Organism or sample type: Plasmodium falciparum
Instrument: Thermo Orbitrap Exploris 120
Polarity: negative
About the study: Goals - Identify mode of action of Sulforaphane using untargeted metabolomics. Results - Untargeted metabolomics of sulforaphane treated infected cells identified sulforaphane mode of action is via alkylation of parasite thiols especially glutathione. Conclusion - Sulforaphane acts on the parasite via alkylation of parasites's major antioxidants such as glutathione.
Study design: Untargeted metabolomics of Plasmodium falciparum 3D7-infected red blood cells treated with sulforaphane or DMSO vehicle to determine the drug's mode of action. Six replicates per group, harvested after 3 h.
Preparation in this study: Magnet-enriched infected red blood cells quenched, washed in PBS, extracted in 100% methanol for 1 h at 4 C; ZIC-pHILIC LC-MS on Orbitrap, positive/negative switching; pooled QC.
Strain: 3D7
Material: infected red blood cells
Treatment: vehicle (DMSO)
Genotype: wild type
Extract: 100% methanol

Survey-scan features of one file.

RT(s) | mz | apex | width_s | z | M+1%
580 | 647.242 | 1.4e5 | 5 | - | -
580 | 105.019 | 1.3e5 | 16 | - | -
580 | 485.159 | 1.1e5 | 9 | - | -
580 | 572.080 | 1.1e5 | 12 | - | -
582 | 611.403 | 1.4e5 | 56 | - | -
582 | 337.104 | 8.5e4 | 15 | - | -
582 | 761.512 | 6.3e4 | 37 | - | -
583 | 150.042 | 1.2e5 | 13 | - | -
583 | 200.056 | 8.1e4 | 18 | - | -
583 | 575.312 | 4.9e5 | 58 | - | -
583 | 389.168 | 2.0e5 | 15 | 1 | 17
583 | 81.059 | 1.5e5 | 51 | - | -
583 | 241.094 | 9.7e4 | 16 | - | -
583 | 82.616 | 8.7e4 | 48 | - | -
583 | 718.488 | 7.0e4 | 50 | - | -
584 | 87.009 | 5.3e5 | 25 | - | -
584 | 969.705 | 2.0e5 | 55 | - | -
584 | 122.976 | 1.6e5 | 71 | - | -
584 | 342.076 | 1.4e5 | 14 | - | -
584 | 235.121 | 9.8e4 | 53 | - | -
584 | 616.372 | 7.2e4 | 16 | - | -
584 | 398.130 | 6.9e4 | 15 | - | -
584 | 368.157 | 6.8e4 | 16 | - | -
584 | 563.282 | 6.7e4 | 12 | - | -
585 | 511.111 | 1.5e5 | 14 | - | -
585 | 624.337 | 7.1e4 | 37 | - | -
586 | 236.077 | 3.2e5 | 15 | 1 | 10
586 | 320.092 | 1.2e5 | 14 | - | -
586 | 302.136 | 1.0e5 | 14 | - | -
586 | 464.174 | 7.1e4 | 16 | - | -
587 | 855.545 | 1.7e5 | 17 | 1 | 42
587 | 533.253 | 1.0e5 | 54 | - | -
588 | 705.423 | 1.9e5 | 16 | 1 | 35
588 | 745.513 | 1.8e5 | 49 | 1 | 54
588 | 494.189 | 8.4e4 | 16 | - | -
588 | 93.020 | 6.6e4 | 6 | - | -
588 | 275.068 | 6.5e4 | 17 | - | -
588 | 580.284 | 6.4e4 | 52 | - | -
589 | 253.086 | 6.2e5 | 16 | 1 | 9
589 | 593.323 | 2.0e5 | 50 | - | -
589 | 633.176 | 7.4e4 | 115 | - | -
590 | 444.246 | 1.0e5 | 13 | - | -
590 | 531.255 | 9.7e4 | 55 | - | -
590 | 456.131 | 6.3e4 | 11 | - | -
591 | 165.041 | 2.8e5 | 79 | - | -
591 | 576.316 | 1.3e5 | 57 | - | -
591 | 316.115 | 1.2e5 | 15 | - | -
591 | 473.311 | 1.0e5 | 62 | - | -
593 | 321.049 | 3.9e5 | 14 | 1 | 14
593 | 697.380 | 1.4e5 | 16 | 1 | 34
593 | 93.020 | 7.2e4 | 11 | - | -
594 | 179.056 | 3.5e5 | 6 | - | -
594 | 931.591 | 7.1e4 | 14 | - | -
596 | 143.916 | 1.4e5 | 7 | - | -
596 | 592.347 | 9.9e4 | 74 | - | -
597 | 129.019 | 2.1e5 | 28 | - | -
597 | 431.153 | 7.2e4 | 12 | - | -
598 | 111.020 | 1.8e5 | 17 | - | -
598 | 199.134 | 6.8e4 | 162 | - | -
599 | 589.328 | 1.2e5 | 77 | - | -
599 | 594.202 | 6.6e4 | 12 | - | -
599 | 594.326 | 6.5e4 | 56 | - | -
600 | 632.173 | 1.9e5 | 111 | - | -
600 | 166.984 | 9.6e4 | 93 | - | -
601 | 364.118 | 2.5e5 | 14 | - | -
601 | 136.033 | 1.1e5 | 17 | - | -
602 | 232.094 | 3.1e5 | 22 | 1 | 10
602 | 189.077 | 8.9e4 | 58 | - | -
602 | 405.096 | 7.4e4 | 14 | - | -
603 | 376.136 | 4.5e5 | 13 | - | -
603 | 172.958 | 1.7e5 | 51 | - | -
604 | 487.252 | 1.8e5 | 16 | 1 | 25
604 | 587.366 | 4.0e5 | 16 | 1 | 32
604 | 144.965 | 1.5e5 | 175 | - | -
604 | 229.083 | 1.0e5 | 29 | - | -
606 | 391.154 | 5.2e5 | 13 | 1 | 16
606 | 288.120 | 3.8e5 | 13 | - | -
606 | 202.048 | 2.7e5 | 13 | - | -
606 | 632.401 | 1.7e5 | 14 | 1 | 37
606 | 329.124 | 1.4e5 | 48 | - | -
606 | 383.122 | 1.3e5 | 7 | - | -
606 | 858.571 | 1.2e5 | 11 | 1 | 45
606 | 774.481 | 8.4e4 | 77 | - | -
606 | 413.136 | 8.2e4 | 14 | - | -
606 | 354.032 | 7.9e4 | 10 | - | -
606 | 242.041 | 6.6e4 | 8 | - | -
606 | 643.392 | 6.2e4 | 15 | - | -
608 | 795.433 | 5.7e5 | 4 | 1 | 42
608 | 647.242 | 2.5e5 | 4 | - | -
608 | 195.906 | 2.2e5 | 4 | - | -
608 | 587.231 | 2.0e5 | 7 | - | -
608 | 567.271 | 1.7e5 | 4 | - | -
608 | 117.929 | 1.3e5 | 7 | - | -
608 | 272.883 | 1.3e5 | 6 | - | -
608 | 485.160 | 1.3e5 | 5 | - | -
609 | 140.986 | 1.0e5 | 72 | - | -
609 | 167.021 | 8.6e4 | 13 | - | -
609 | 164.039 | 7.5e4 | 11 | - | -
610 | 631.393 | 5.3e5 | 14 | - | -
610 | 618.359 | 1.0e5 | 31 | - | -
610 | 680.436 | 7.4e4 | 12 | - | -
611 | 244.167 | 4.5e5 | 13 | 1 | 12
611 | 857.561 | 1.0e5 | 13 | - | -
612 | 290.088 | 4.9e5 | 15 | 1 | 15
612 | 161.045 | 3.8e5 | 20 | - | -
612 | 516.231 | 1.4e5 | 12 | 1 | 22
612 | 268.105 | 1.3e5 | 12 | - | -
613 | 459.257 | 5.6e5 | 14 | 1 | 20
613 | 630.274 | 2.9e5 | 12 | 1 | 30
613 | 275.088 | 1.8e5 | 15 | - | -
613 | 211.001 | 1.2e5 | 14 | - | -
613 | 245.114 | 1.2e5 | 16 | - | -
613 | 663.338 | 1.2e5 | 13 | - | -
613 | 470.152 | 8.5e4 | 10 | - | -
614 | 228.099 | 5.9e5 | 12 | 1 | 10
614 | 245.078 | 4.7e5 | 10 | 1 | 9
614 | 318.076 | 3.3e5 | 11 | 1 | 16
614 | 303.083 | 3.2e5 | 26 | 1 | 16
614 | 358.209 | 2.3e5 | 21 | - | -
614 | 843.176 | 1.7e5 | 10 | 1 | 29
614 | 273.073 | 1.3e5 | 15 | - | -
614 | 359.119 | 1.2e5 | 8 | - | -
614 | 175.072 | 1.1e5 | 20 | - | -
614 | 698.399 | 9.7e4 | 8 | 1 | 35
614 | 228.051 | 3.3e5 | 15 | - | -
614 | 115.004 | 3.2e5 | 21 | - | -
614 | 557.144 | 2.3e5 | 13 | 1 | 23
615 | 368.038 | 2.1e5 | 16 | - | -
615 | 637.152 | 1.5e5 | 7 | - | -
615 | 526.119 | 1.3e5 | 10 | - | -
615 | 444.033 | 1.0e5 | 16 | - | -
615 | 568.279 | 7.6e4 | 15 | - | -
616 | 134.895 | 1.9e5 | 7 | - | -
616 | 457.248 | 1.3e5 | 14 | 1 | 24
616 | 117.929 | 1.0e5 | 6 | - | -
616 | 346.042 | 6.3e4 | 16 | - | -
617 | 73.568 | 7.0e5 | 5 | - | -
617 | 445.981 | 3.5e5 | 11 | 1 | 29
617 | 891.209 | 6.4e4 | 9 | - | -
617 | 192.911 | 6.2e4 | 4 | - | -
618 | 143.035 | 2.7e5 | 20 | - | -
618 | 424.033 | 2.4e5 | 16 | - | -
618 | 798.393 | 1.9e5 | 16 | 1 | 44
618 | 191.020 | 1.9e5 | 27 | - | -
618 | 347.053 | 1.2e5 | 15 | - | -
618 | 1031.147 | 1.1e5 | 14 | 1 | 41
619 | 275.054 | 1.9e5 | 12 | - | -
619 | 471.263 | 7.6e4 | 14 | - | -
619 | 1024.560 | 6.9e4 | 13 | 1 | 46
619 | 542.222 | 6.7e4 | 20 | - | -
620 | 693.119 | 4.6e5 | 11 | 1 | 23
620 | 93.020 | 7.2e4 | 22 | - | -
621 | 558.065 | 1.1e5 | 16 | - | -
622 | 835.634 | 2.2e5 | 11 | 2 | 71
622 | 662.131 | 1.2e5 | 15 | 1 | 27
622 | 348.060 | 1.1e5 | 16 | - | -
622 | 99.045 | 6.2e4 | 24 | - | -
623 | 73.679 | 2.3e5 | 16 | - | -
623 | 1005.650 | 1.5e5 | 11 | - | -
623 | 93.001 | 8.0e4 | 160 | - | -
624 | 767.646 | 2.1e5 | 18 | 2 | 68
624 | 110.408 | 8.8e4 | 12 | - | -
624 | 314.034 | 7.5e4 | 13 | - | -
624 | 702.081 | 7.5e4 | 21 | - | -
624 | 1006.150 | 6.4e4 | 13 | - | -
625 | 662.604 | 3.6e5 | 16 | - | -
625 | 1001.355 | 1.1e5 | 19 | 2 | 84
625 | 601.077 | 8.1e4 | 14 | 2 | 41
625 | 283.256 | 7.6e4 | 9 | - | -
625 | 932.632 | 8.0e4 | 13 | 1 | 40
625 | 333.094 | 7.1e4 | 17 | - | -
625 | 93.020 | 6.4e4 | 17 | - | -
626 | 1004.647 | 3.4e5 | 14 | 2 | 72
626 | 888.270 | 9.7e4 | 10 | 2 | 63
626 | 1012.633 | 7.9e4 | 12 | - | -
626 | 545.196 | 6.8e4 | 15 | - | -
627 | 662.149 | 6.3e4 | 10 | - | -
628 | 760.079 | 2.3e5 | 22 | 1 | 29
628 | 549.296 | 1.3e5 | 20 | 1 | 23
628 | 768.649 | 6.9e4 | 17 | - | -
628 | 724.078 | 6.5e4 | 19 | - | -
629 | 134.895 | 1.4e5 | 8 | - | -
629 | 122.044 | 1.1e5 | 19 | - | -
630 | 684.085 | 5.5e5 | 23 | 1 | 24
630 | 873.190 | 4.0e5 | 25 | 1 | 40
630 | 708.296 | 9.2e4 | 11 | 1 | 44
630 | 718.059 | 7.8e4 | 16 | - | -
631 | 548.312 | 3.7e5 | 69 | 1 | 26
631 | 562.036 | 2.3e5 | 24 | 1 | 13
631 | 898.159 | 2.3e5 | 9 | 2 | 80
631 | 909.149 | 1.2e5 | 7 | 2 | 55
631 | 136.892 | 6.4e4 | 8 | - | -
632 | 248.033 | 1.1e5 | 14 | - | -
632 | 230.022 | 6.3e4 | 14 | - | -
633 | 165.041 | 6.2e5 | 24 | - | -
633 | 224.056 | 1.2e5 | 14 | - | -
633 | 193.072 | 6.8e4 | 15 | - | -
634 | 159.030 | 1.7e5 | 12 | - | -
634 | 330.077 | 1.7e5 | 18 | - | -
634 | 566.604 | 1.0e5 | 10 | 2 | 45
